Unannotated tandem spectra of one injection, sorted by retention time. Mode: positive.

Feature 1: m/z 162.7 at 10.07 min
162.8	100
106.7	88
148.0	70
118.7	66
144.8	62
88.7	51
131.6	43
130.8	40
117.3	39
104.8	39
134.5	21
133.8	20
116.7	19
126.5	14
149.7	4

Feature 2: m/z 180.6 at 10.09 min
162.9	100
122.9	71
180.7	56
161.9	35
105.0	14
138.8	13
148.7	12
147.7	10
149.6	9
85.6	9
154.7	8
152.8	5
165.4	4
150.3	3

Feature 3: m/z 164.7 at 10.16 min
150.5	100
149.7	88
132.6	63
133.5	60
164.8	60
131.5	26
120.7	18
163.0	17
104.8	12
106.5	10
89.7	9
146.8	6
117.6	4
119.7	3

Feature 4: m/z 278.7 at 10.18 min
204.4	100
148.7	70
278.3	38
264.6	16
207.5	14
261.2	14
249.3	12
250.4	12
262.7	11
236.2	9
166.6	8
259.5	6
231.2	5

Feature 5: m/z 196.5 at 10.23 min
163.6	100
181.3	40
178.5	13
80.8	5
196.9	4
164.7	3
182.3	3
168.7	2
162.7	1
158.2	1
120.4	1
112.6	1

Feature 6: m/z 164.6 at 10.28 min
132.5	100
133.6	87
150.5	77
149.5	52
131.5	32
146.6	28
164.9	21
104.8	13
117.6	12
118.8	10
119.6	10
94.8	9
100.5	9
145.4	5
134.7	5
108.5	4

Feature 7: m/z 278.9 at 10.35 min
204.6	100
148.8	98
174.9	23
264.2	22
261.5	16
204.0	16
142.7	10
232.4	10
203.3	9
166.7	9
190.4	9
211.4	8
234.3	8
112.5	7
260.2	7
246.5	5

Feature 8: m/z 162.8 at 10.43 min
162.8	100
148.5	74
144.6	60
130.6	58
106.7	51
118.7	51
149.9	32
134.7	22
133.8	20
100.4	16
88.0	12
131.5	11
142.8	10

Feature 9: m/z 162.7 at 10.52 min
162.8	100
148.5	44
130.7	32
100.7	26
105.8	21
144.8	19
106.6	18
118.6	16
88.6	9
104.7	6
147.8	4
129.8	4

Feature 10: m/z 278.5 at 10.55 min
204.6	100
250.6	27
148.9	25
191.0	23
220.3	20
166.6	15
175.8	13
119.0	10
191.9	10
248.8	9
265.4	8
263.4	7
216.9	4

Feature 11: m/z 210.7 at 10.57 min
148.9	100
192.7	75
210.5	46
167.0	39
68.7	23
141.0	22
110.0	22
178.5	19
151.2	14
150.4	13
110.7	12
195.1	10
177.3	10
164.2	9
124.5	9
164.9	8
107.3	7
146.5	4
153.7	3

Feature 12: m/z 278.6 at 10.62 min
204.4	100
278.8	43
148.8	25
165.6	22
267.1	15
166.3	14
190.6	9
232.6	8
253.6	6
231.7	3

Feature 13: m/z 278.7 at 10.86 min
204.6	100
148.8	49
246.8	31
232.6	22
257.3	20
278.9	18
263.7	16
166.8	14
264.5	14
204.0	11
261.1	11

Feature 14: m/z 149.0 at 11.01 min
116.5	100
148.9	47
134.6	24
133.9	11
132.5	9
104.9	6
130.7	5
89.7	4
121.7	3
130.1	3
72.6	3
122.7	3
58.7	2
105.8	2
84.7	2
103.4	2
120.3	1
135.2	1

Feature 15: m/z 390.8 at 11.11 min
148.9	100
278.6	75
166.6	59
260.4	22
112.7	4
259.1	3
149.5	2
165.3	1
111.8	1
257.3	1
162.9	1

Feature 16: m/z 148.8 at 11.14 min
116.6	100
134.4	35
149.0	20
120.7	11
106.6	8
146.8	4
130.4	3
102.6	3
104.7	3
114.9	2
138.8	1

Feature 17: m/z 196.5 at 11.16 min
163.5	100
181.4	42
178.8	19
104.6	19
164.6	8
196.8	8
126.6	8
168.7	7
180.6	6
183.5	5
188.4	4
182.6	2
138.4	2

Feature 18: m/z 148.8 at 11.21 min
116.5	100
148.9	50
134.3	46
72.8	11
102.7	10
138.4	7
130.8	5
115.2	4
84.8	2
131.4	1

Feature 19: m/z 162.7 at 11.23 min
162.8	100
144.8	99
130.5	70
106.6	59
148.4	45
118.6	41
136.7	21
129.7	17
131.9	16
72.7	13
100.6	12
54.6	10
117.5	7
84.8	6
134.7	4
104.8	3

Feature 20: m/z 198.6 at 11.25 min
179.7	100
156.5	100
180.8	98
151.8	58
162.6	56
106.6	53
155.6	42
125.8	32
110.5	32
166.8	27
184.4	18
198.7	17
171.1	14
150.7	10

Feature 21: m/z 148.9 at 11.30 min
116.5	100
148.8	66
134.5	33
133.7	10
106.7	7
115.8	7
130.7	7
129.6	5
72.4	5
113.4	3
138.2	2
120.6	1

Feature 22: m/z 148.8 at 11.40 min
116.5	100
148.8	62
134.5	19
129.7	17
138.5	10
87.0	6
101.6	5
56.7	4
72.7	4
120.7	4
130.8	3
133.6	2

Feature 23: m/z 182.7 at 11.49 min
154.7	100
126.6	12
182.7	11
154.0	6
164.8	2
98.7	1

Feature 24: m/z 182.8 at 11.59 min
154.7	100
126.7	17
182.7	15
154.0	4
164.8	1

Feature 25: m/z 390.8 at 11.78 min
148.8	100
278.6	66
166.7	56
260.4	17
112.4	4
149.5	3
259.8	3
258.1	2
165.9	2
121.2	2
259.1	2
354.9	1

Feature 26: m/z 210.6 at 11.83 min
148.8	100
183.1	54
210.8	43
178.7	34
166.7	22
114.7	20
192.6	18
132.9	18
124.5	17
152.0	15
196.6	13
136.4	11
154.8	10
195.7	3

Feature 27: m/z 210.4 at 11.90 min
148.8	100
210.7	41
189.2	40
192.5	36
177.4	24
168.5	22
164.6	16
68.5	13
113.6	13
156.9	12
82.7	7
196.5	5
140.7	5

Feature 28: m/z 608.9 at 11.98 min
452.3	100
281.8	24
591.3	14
284.2	7
570.7	5

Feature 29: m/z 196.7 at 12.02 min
163.6	100
181.2	27
160.7	15
112.8	10
164.7	10
197.0	9
178.6	8
168.9	8
170.5	7
122.5	3
137.0	3
104.6	2
150.9	1
182.7	1

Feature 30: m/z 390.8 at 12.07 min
148.9	100
278.6	62
166.6	51
260.3	14
112.5	5
258.9	2
372.9	2
150.6	1

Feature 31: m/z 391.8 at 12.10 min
148.9	100
278.7	76
166.6	39
260.4	24
278.0	6
259.5	5
112.6	3
279.7	3
277.2	3
150.0	2
258.0	2
367.2	2
243.6	1

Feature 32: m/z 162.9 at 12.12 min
148.4	100
162.9	81
106.8	79
130.6	40
144.6	25
117.6	21
116.2	17
118.4	15
93.0	10
100.8	10
104.7	10
54.7	9
149.5	8
84.7	7
133.5	6
131.5	4

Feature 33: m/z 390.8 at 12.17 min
148.9	100
278.6	71
166.6	46
260.5	13
259.8	4
112.6	3
162.9	3
277.5	2
258.9	1
111.6	1

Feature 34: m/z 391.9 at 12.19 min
278.7	100
148.9	92
166.6	45
260.3	40
277.8	6
112.4	5
279.7	4
259.5	4
149.7	3
258.9	3
148.2	2
167.4	2
162.8	2
261.4	1

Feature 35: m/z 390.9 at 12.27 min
148.9	100
278.6	84
166.6	46
260.3	20
112.6	3
165.6	2
111.8	2
259.2	2
180.7	1
277.3	1

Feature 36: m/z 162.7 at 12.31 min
162.9	100
130.6	67
148.3	56
144.7	38
88.8	26
106.6	21
80.8	18
131.9	16
116.5	13
118.7	11
129.4	9
84.5	8
104.6	4

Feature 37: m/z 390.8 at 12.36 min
148.8	100
278.6	66
166.7	38
260.3	16
112.3	3
165.9	3
180.8	1
353.9	1

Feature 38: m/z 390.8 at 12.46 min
148.9	100
278.6	69
166.7	40
260.4	22
259.4	4
166.0	2
381.9	2
278.0	2
112.5	2
180.5	2

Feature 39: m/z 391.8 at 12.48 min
278.6	100
148.9	95
166.6	51
260.5	28
259.7	11
112.6	5
149.9	2
279.8	2
180.6	2
277.7	1
111.7	1
163.0	1
257.6	1

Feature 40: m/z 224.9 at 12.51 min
178.7	100
207.0	74
216.6	74
210.5	22
180.7	15
224.9	8
196.8	5

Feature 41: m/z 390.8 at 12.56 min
148.8	100
278.6	87
166.6	48
260.3	21
112.5	6
277.9	3
259.0	2
162.8	2
347.4	1
120.9	1

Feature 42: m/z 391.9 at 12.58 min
278.6	100
148.9	88
166.7	39
260.4	33
259.7	8
277.8	7
112.4	5
279.7	5
149.8	4
258.5	2
165.4	2

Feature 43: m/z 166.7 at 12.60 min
152.5	100
134.7	59
119.9	45
151.5	36
166.7	30
148.8	30
104.8	25
122.8	17
138.8	16
107.3	13
121.0	9
133.5	6
150.4	5

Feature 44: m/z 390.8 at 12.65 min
148.9	100
278.6	70
166.6	48
260.2	18
277.7	2
112.2	2
148.2	2
299.5	1
258.7	1
167.4	1

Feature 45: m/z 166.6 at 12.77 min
134.5	100
152.4	81
148.7	65
119.8	55
149.7	40
133.6	22
121.9	19
105.6	16
151.1	15
167.0	12
138.5	6
122.6	4
120.9	3

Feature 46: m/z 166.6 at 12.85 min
119.7	100
104.8	83
148.8	72
152.6	69
151.8	34
66.7	29
121.0	28
146.9	22
74.8	18
131.6	18
134.6	10
166.7	6
147.9	5

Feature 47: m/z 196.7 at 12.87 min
163.6	100
196.7	70
178.7	42
164.7	27
195.0	25
181.6	23
168.9	22
181.0	21
96.2	17
112.3	5

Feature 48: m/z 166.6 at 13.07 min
166.6	100
152.5	55
134.5	39
119.7	30
104.6	26
120.7	20
148.7	17
122.9	10
151.5	7
133.3	2

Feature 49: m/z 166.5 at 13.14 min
166.5	100
119.8	61
148.7	58
104.6	43
134.6	34
152.4	33
147.6	30
150.6	18
132.9	16
72.3	10
131.4	6
123.8	6
133.6	5
149.5	4
151.6	3

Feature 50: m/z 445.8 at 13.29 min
436.4	100
238.9	50
202.8	46
427.0	36
397.5	16
414.5	14
332.8	7
428.7	6

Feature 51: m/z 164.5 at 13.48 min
150.4	100
132.6	44
131.4	23
89.0	12
105.4	9
145.9	7
146.6	4
133.7	3
117.6	3
136.5	2

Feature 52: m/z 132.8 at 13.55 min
118.6	100
100.7	45
117.7	15
85.6	10
72.6	9
132.6	8
114.7	8
113.8	7
115.7	4
60.9	4
104.6	3
86.8	3
91.0	1

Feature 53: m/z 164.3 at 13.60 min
149.6	100
132.6	94
133.4	86
150.5	54
146.5	28
119.6	24
120.8	21
145.7	16
122.5	16
164.6	14
131.4	6
117.6	5
148.0	4
148.8	4

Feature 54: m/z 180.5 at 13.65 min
162.6	100
166.5	30
104.8	26
75.9	15
164.1	11
146.9	11
106.0	10
122.7	8
148.5	6

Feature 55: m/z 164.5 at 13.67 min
132.6	100
131.5	36
150.5	27
149.4	25
146.8	18
133.6	15
58.7	10
119.6	8
145.7	6
130.8	6
117.3	5
136.9	4
120.5	3
118.5	2

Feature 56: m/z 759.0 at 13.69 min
298.4	100
358.5	41
502.7	32
344.4	27
280.9	26
359.6	24
503.7	23
428.6	23
588.1	19
283.5	18
299.5	15
281.9	15
733.1	14
752.6	14
429.6	13
677.4	11
266.9	11
415.0	10
340.9	8
296.4	8
297.4	7
239.4	7

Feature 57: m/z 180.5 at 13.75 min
162.7	100
122.8	48
104.7	19
147.7	16
169.9	14
135.1	13
165.8	12
180.7	5
148.8	4

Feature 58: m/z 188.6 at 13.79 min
188.8	100
170.5	43
171.2	30
98.8	22
154.6	18
174.4	10
126.7	10
176.3	8
126.1	7

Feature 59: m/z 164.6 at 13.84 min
132.6	100
164.7	39
150.4	36
131.9	33
133.6	13
101.3	10
104.9	4
102.6	3

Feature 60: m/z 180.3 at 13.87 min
162.8	100
165.5	14
159.8	12
152.5	6
148.8	5
122.9	4
110.6	4
147.5	2

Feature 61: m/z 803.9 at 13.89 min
412.9	100
794.4	29
743.7	28
771.6	15
490.9	14
757.4	5

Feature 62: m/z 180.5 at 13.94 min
162.7	100
122.8	30
146.6	27
147.7	19
105.7	13
165.8	11
94.6	9
120.8	9
180.7	8
104.3	7
110.5	3

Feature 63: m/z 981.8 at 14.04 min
504.6	100
502.4	84
356.7	64
429.9	59
359.5	53
863.9	50
298.5	48
354.8	48
299.3	44
430.8	42
503.0	41
326.0	41
355.8	40
329.7	39
325.2	34
346.2	30
562.3	25
939.3	23
374.0	22
967.4	20
341.0	19
461.4	18

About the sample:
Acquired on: LCQ Advantage
Run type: medium control
Treatment: untreated
Project: Biofilm inhibitor taurolithocholic acid alters colony morphology, specialized metabolism, and virulence of Pseudomonas aeruginosa
Accession: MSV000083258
